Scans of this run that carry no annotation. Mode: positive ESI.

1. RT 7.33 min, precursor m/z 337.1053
110.105:5 112.994:7 121.104:11 123.115:5 136.119:4 148.085:4 156.087:4 159.035:18 161.133:4 186.135:7 195.048:4 200.158:5 202.167:5 217.045:8 234.956:6 263.152:6 268.136:4 271.049:8 291.207:4 294.168:5 314.686:12 315.191:4 323.229:4 323.651:6 323.689:25 324.683:7 334.990:5 337.106:100

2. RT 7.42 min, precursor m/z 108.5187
87.004:100 95.012:21 96.009:26 99.092:20

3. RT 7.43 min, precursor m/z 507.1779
90.976:6 98.970:5 117.995:9 120.976:5 160.928:4 182.092:5 191.059:9 204.055:6 213.054:4 229.084:7 265.051:6 265.083:29 265.140:6 266.023:5 266.087:11 272.109:4 286.068:4 306.108:5 328.837:4 330.079:4 344.840:5 364.182:5 367.242:5 429.120:6 461.889:4 462.993:6 483.082:5 507.178:100

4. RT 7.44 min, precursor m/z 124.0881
83.063:9 116.978:7 124.086:100

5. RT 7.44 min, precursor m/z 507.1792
163.146:4 169.006:6 189.095:3 231.964:4 235.134:5 250.940:6 253.088:6 265.083:38 265.900:5 266.066:4 266.943:4 282.081:4 300.095:5 324.964:5 336.888:4 362.116:3 386.124:6 391.839:3 399.703:7 405.871:4 406.933:4 423.823:8 437.170:7 439.501:4 458.165:5 486.225:4 487.204:5 507.178:100

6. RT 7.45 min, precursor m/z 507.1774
95.088:2 181.049:2 189.052:2 202.098:2 220.942:2 248.952:1 257.117:3 265.082:21 266.090:5 266.150:1 306.098:1 353.089:1 394.906:2 411.200:2 412.890:1 440.762:2 448.764:1 459.095:1 463.848:2 477.046:3 478.924:1 481.972:2 482.222:1 485.474:1 487.196:2 488.208:1 504.937:2 507.180:100

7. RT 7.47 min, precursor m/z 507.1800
111.135:1 165.865:1 264.147:1 265.086:20 266.089:3 266.147:3 267.096:1 284.323:1 324.076:1 363.880:1 381.190:1 395.035:1 436.187:1 465.050:1 487.205:1 505.335:1 507.178:100

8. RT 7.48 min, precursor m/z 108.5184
86.989:24 87.004:100 95.016:44 96.012:68 104.038:37

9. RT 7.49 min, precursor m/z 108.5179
77.999:24 87.001:30 95.015:18 96.011:100 98.879:8 105.015:36

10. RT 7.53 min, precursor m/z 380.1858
152.078:5 176.069:6 208.943:7 213.071:5 224.107:20 226.085:16 227.068:7 228.102:6 238.129:7 240.026:8 256.135:63 257.135:14 258.140:5 273.165:6 278.116:14 282.067:9 301.055:9 313.205:5 319.169:5 321.973:11 330.081:5 333.812:7 338.012:8 339.118:6 346.896:7 375.150:7 378.178:6 380.183:100

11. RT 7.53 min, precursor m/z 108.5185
87.005:25 96.013:39 98.008:11 98.514:100

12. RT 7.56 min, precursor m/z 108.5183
78.000:7 82.998:4 85.996:4 86.007:3 87.005:69 88.988:4 89.010:4 94.915:4 95.015:15 96.011:100 97.013:4 98.013:27 99.012:8 99.949:5 100.016:4 104.033:3 105.014:13 106.017:3

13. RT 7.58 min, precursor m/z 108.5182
82.996:32 87.005:100 95.015:40 96.011:60 105.015:25

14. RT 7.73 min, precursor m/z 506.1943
180.057:6 189.054:7 198.055:6 203.074:7 217.192:5 234.091:7 264.091:9 264.147:10 265.085:100 266.056:6 266.089:31 266.153:33 267.091:7 268.173:6 284.138:5 307.114:7 318.940:9 377.098:6 393.095:6 429.323:7 435.158:6 436.016:6 441.851:5 454.819:7 462.512:6 486.210:12 487.190:6 506.190:56

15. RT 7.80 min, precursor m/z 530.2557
131.049:10 159.045:6 160.048:4 187.041:3 189.055:100 190.055:8 203.070:21 204.078:3 215.070:3 217.086:6 229.084:6 255.101:14 269.117:9 283.133:25 284.132:10 309.148:4 363.082:3 377.103:8 391.117:3 485.035:3 485.196:94 486.201:27 487.204:8 530.256:14

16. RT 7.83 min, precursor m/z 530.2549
131.050:8 161.063:4 189.055:100 190.059:9 203.072:18 229.087:4 230.085:6 255.101:10 269.112:7 283.132:22 284.138:3 309.148:5 310.160:4 363.088:7 377.112:4 485.196:79 486.199:23 487.196:3 530.252:12

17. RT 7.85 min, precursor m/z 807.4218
103.948:3 189.054:36 190.063:11 203.070:16 215.075:4 217.085:7 229.088:6 243.776:3 255.103:11 269.112:11 283.135:16 284.133:3 366.791:3 377.097:4 433.819:4 485.195:100 486.199:36 487.197:3 507.175:9 719.121:4

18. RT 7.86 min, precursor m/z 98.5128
90.950:12 96.012:100

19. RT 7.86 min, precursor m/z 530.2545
109.106:3 131.049:8 189.056:53 203.072:32 217.085:6 228.126:4 229.091:8 255.101:15 256.097:3 258.076:5 269.121:3 281.116:4 283.136:17 284.135:10 286.076:6 287.079:4 295.138:4 308.039:3 377.108:4 410.942:3 428.155:4 485.139:6 485.194:100 486.147:5 486.201:18 528.168:5 528.209:3 530.251:7

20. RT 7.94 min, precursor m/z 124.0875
123.055:7 123.093:13 123.964:13 124.037:4 124.088:100

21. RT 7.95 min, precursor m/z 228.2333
83.918:1 102.095:1 111.046:1 129.071:1 131.050:1 132.045:1 145.041:1 146.999:1 158.960:1 159.083:1 163.939:1 163.969:1 171.141:1 174.806:1 175.041:5 181.009:1 181.036:1 186.054:1 186.956:1 187.040:3 188.902:1 189.054:1 193.957:1 201.055:1 211.081:1 213.055:1 214.067:1 228.233:100

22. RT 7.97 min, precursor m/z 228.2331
84.962:2 88.078:1 89.086:1 97.992:1 115.054:2 116.110:1 119.048:1 131.050:2 141.953:1 144.141:2 145.065:1 145.929:1 147.044:2 155.083:1 159.034:1 175.040:10 181.954:3 186.077:1 186.186:1 187.041:3 187.960:1 189.057:1 199.039:2 204.971:2 209.199:1 218.076:1 223.045:1 228.233:100

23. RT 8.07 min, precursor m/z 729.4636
123.126:7 142.026:6 147.122:7 159.038:8 163.152:14 177.046:26 203.179:17 217.073:16 235.086:13 236.089:8 279.110:9 305.143:7 319.137:7 350.814:8 361.205:35 379.217:100 380.223:14 386.093:7 397.042:7 397.227:7 404.201:8 464.299:10 471.187:12 539.293:7 581.372:7 581.401:6 627.389:8 683.452:8

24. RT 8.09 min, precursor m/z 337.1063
85.100:6 98.924:11 98.985:6 153.159:5 161.125:7 189.089:8 212.934:7 250.938:4 254.081:5 257.075:5 267.170:4 271.200:8 288.056:6 295.013:5 305.030:5 306.090:5 306.161:4 307.035:8 315.000:6 316.096:15 318.224:5 319.038:7 325.108:7 327.142:5 337.108:100

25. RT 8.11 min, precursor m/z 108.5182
87.005:100 95.077:33 96.012:64 97.009:29

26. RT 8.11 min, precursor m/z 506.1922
163.148:3 165.076:4 187.040:4 197.045:4 240.906:4 255.098:6 256.925:3 257.080:4 264.081:4 264.102:8 264.180:3 265.083:43 266.090:16 272.078:3 275.190:3 282.117:3 307.130:4 367.195:4 370.778:3 395.150:3 402.970:6 406.931:6 436.229:7 458.279:4 461.869:3 484.941:3 485.244:5 506.193:100

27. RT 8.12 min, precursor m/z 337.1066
123.118:7 134.999:4 151.144:5 169.191:9 248.916:6 278.894:5 285.107:4 289.110:3 294.680:8 296.851:3 297.065:5 310.076:5 313.920:5 316.816:4 331.035:3 335.179:11 337.106:100

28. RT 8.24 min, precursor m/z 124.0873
123.051:5 123.095:14 124.038:11 124.088:100

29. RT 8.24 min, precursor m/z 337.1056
95.086:6 97.994:6 174.075:4 176.904:8 177.125:4 186.925:4 200.075:6 217.963:3 232.924:5 233.854:5 248.994:4 258.994:3 268.884:4 276.233:3 283.899:6 290.913:4 292.950:4 320.129:4 335.210:3 337.107:100

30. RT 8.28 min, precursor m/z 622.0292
186.963:10 214.993:5 220.072:5 246.911:6 254.908:5 259.004:8 288.930:5 293.104:5 299.155:5 308.157:5 312.092:5 321.150:14 323.155:7 331.963:8 338.112:8 339.110:8 365.135:10 405.126:10 413.980:10 423.893:5 438.329:5 451.040:5 520.902:6 530.105:8 540.002:13 556.654:6 558.865:5 622.031:100

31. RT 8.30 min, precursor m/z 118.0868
85.007:6 118.087:100

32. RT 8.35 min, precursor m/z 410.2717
86.024:3 120.868:3 121.027:10 145.079:5 146.045:4 162.050:4 164.075:15 165.078:5 178.048:4 179.059:3 180.068:54 181.068:4 228.926:3 248.129:13 249.130:4 254.985:3 259.044:3 269.056:4 286.074:3 298.798:3 304.055:3 319.669:4 327.164:5 339.224:3 342.203:15 349.238:3 391.131:4 410.270:100

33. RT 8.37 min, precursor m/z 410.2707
86.024:6 105.072:4 121.029:26 123.041:2 156.977:2 164.071:10 180.067:72 181.071:7 184.014:2 193.241:3 222.193:3 222.915:2 239.156:2 245.089:2 248.131:9 255.062:2 305.340:3 305.981:3 327.078:4 329.139:3 340.224:3 342.209:5 342.988:4 358.877:2 388.898:3 397.800:2 398.704:2 410.268:100

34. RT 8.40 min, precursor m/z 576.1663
201.048:14 229.947:16 248.942:11 292.908:14 310.941:13 330.140:10 331.220:13 333.138:10 344.155:14 361.021:13 362.651:11 388.847:11 407.120:11 424.964:13 446.822:11 480.108:11 480.413:10 508.492:12 509.760:12 515.252:15 518.087:15 528.699:11 530.121:16 531.923:14 544.708:11 546.103:11 548.170:21 576.175:100

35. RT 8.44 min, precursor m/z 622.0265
83.023:5 105.035:4 185.949:4 213.066:5 228.039:5 243.953:5 246.916:4 284.054:5 285.973:4 289.912:7 310.106:4 329.964:6 334.343:4 340.033:4 340.058:4 349.968:5 350.901:7 393.965:7 417.451:5 418.847:4 450.993:4 534.761:6 540.005:5 546.849:4 619.383:4 619.442:11 620.468:4 622.021:100

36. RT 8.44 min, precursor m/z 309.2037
123.113:9 182.075:11 197.009:4 224.944:7 229.087:8 245.865:8 246.034:9 247.210:9 248.141:4 251.021:14 253.882:11 261.939:5 266.948:6 266.982:9 273.896:15 289.217:13 307.217:9 309.205:100

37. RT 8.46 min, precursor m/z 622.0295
168.003:13 194.875:8 229.089:5 232.926:7 243.953:9 245.927:11 248.152:5 266.905:8 287.986:6 288.995:5 297.242:14 313.316:7 351.057:6 351.959:11 360.889:5 382.022:5 393.977:6 416.870:12 423.755:7 423.859:6 474.769:5 520.003:9 537.808:6 540.032:6 546.751:6 579.213:6 619.437:8 622.028:100

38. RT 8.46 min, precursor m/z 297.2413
81.069:7 90.979:5 111.117:10 149.136:8 158.928:7 163.038:6 168.977:8 181.158:5 194.948:5 198.005:6 203.883:7 210.902:4 228.881:6 231.104:8 232.931:12 233.104:8 233.899:7 244.938:6 250.940:12 254.252:12 255.863:7 256.258:4 257.237:7 268.904:10 282.283:6 284.889:9 297.239:100

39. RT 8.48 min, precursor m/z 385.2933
150.981:7 197.050:7 206.927:4 214.919:10 272.870:12 286.977:9 300.094:6 311.211:10 315.886:8 322.909:8 327.268:6 340.023:8 345.176:4 357.227:4 360.352:7 361.019:5 383.230:6 383.292:5 385.296:100

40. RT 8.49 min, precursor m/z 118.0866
94.944:5 118.088:100

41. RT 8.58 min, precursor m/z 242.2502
98.112:9 128.067:7 133.068:4 159.046:8 174.909:7 189.051:9 201.056:9 242.248:100

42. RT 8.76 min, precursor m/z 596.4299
83.050:5 145.975:6 147.116:5 177.162:5 180.075:6 198.138:5 229.087:5 241.159:5 251.189:5 260.058:7 282.198:5 302.235:6 339.920:6 341.129:5 363.275:7 377.277:6 415.234:5 461.104:5 473.047:5 481.345:7 493.324:15 494.331:8 501.259:7 537.387:15 538.392:7 554.098:5 573.312:5 596.426:100

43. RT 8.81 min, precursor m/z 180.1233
93.070:59 96.974:43 110.090:65 138.125:74 140.961:37 152.068:39 159.969:33 162.012:67 163.943:67 169.113:100 177.799:89 177.832:30 178.124:24

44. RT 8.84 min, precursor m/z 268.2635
83.085:9 86.062:8 86.096:9 96.090:10 97.101:22 100.072:9 107.083:16 135.122:17 139.146:25 139.889:12 142.128:8 151.140:9 158.995:11 165.099:12 169.197:10 170.987:13 184.891:11 191.045:16 210.077:12 212.132:10 221.144:15 226.216:10 227.257:12 234.230:8 236.952:10 248.942:13 251.238:19 268.268:100

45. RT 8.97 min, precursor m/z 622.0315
167.944:5 183.955:6 223.979:5 254.920:5 269.996:6 272.012:6 282.137:5 287.946:5 311.947:5 331.948:7 337.111:6 339.113:6 345.240:11 350.900:5 351.972:5 371.023:5 374.998:5 395.180:5 413.984:12 415.967:9 478.703:6 540.004:16 574.051:5 578.491:6 612.697:5 619.177:6 620.491:5 622.027:100

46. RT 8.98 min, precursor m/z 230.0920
80.947:9 103.077:14 115.055:12 117.090:14 120.985:14 134.072:18 147.031:9 147.090:12 148.049:9 149.135:9 155.065:13 158.071:9 159.044:25 159.898:10 162.019:15 175.041:100 176.050:15 183.911:14 187.041:42 188.047:11 201.092:26 204.937:11 205.998:16 207.144:16 213.056:9 214.063:10 221.104:8 230.091:87

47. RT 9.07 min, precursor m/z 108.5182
86.009:77 86.993:97 87.005:60 96.009:100 99.956:100

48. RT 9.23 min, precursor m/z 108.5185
74.942:5 86.008:20 87.006:89 88.003:4 89.029:5 95.012:30 95.034:5 96.010:100 96.127:11 98.014:57 98.038:6 99.011:11 100.011:6 101.097:6 104.039:7 105.015:34 105.065:5 106.014:6 106.034:4

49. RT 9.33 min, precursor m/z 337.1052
98.966:5 158.009:5 164.919:7 200.881:4 225.172:4 236.950:7 255.196:7 271.046:9 278.062:6 279.256:4 284.987:8 288.920:4 291.163:9 292.887:8 295.963:6 301.144:4 323.013:4 323.227:4 328.894:4 330.983:5 337.104:100

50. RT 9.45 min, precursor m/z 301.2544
83.086:4 86.063:7 111.077:4 114.091:8 120.987:4 123.116:5 124.112:7 125.103:5 128.107:6 139.104:5 149.126:4 167.143:4 188.132:4 190.134:7 190.230:4 202.071:7 212.988:4 219.079:6 223.244:4 241.989:4 257.066:4 266.263:4 277.250:5 282.282:52 283.284:28 284.284:4 299.105:4 301.252:100

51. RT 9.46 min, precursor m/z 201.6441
98.934:20 143.966:12 146.960:16 155.973:22 156.014:22 158.958:26 170.129:38 178.812:25 178.971:17 179.128:100 185.925:12 187.225:21 188.027:18 188.137:40 190.136:46 190.929:9 197.003:14 199.141:45

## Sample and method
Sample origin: Citrus sinensis
Mass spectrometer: maXis 4G
Preparation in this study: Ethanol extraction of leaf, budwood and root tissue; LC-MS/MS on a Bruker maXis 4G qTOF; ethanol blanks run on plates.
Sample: genotype: rootstock 897 (Cleo x Flying Dragon Trifoliate); setting: orchard grove; extract: ethanol; material: Roots; health: Sick; disease rating: 4; strain: Ruby Red scion
Title: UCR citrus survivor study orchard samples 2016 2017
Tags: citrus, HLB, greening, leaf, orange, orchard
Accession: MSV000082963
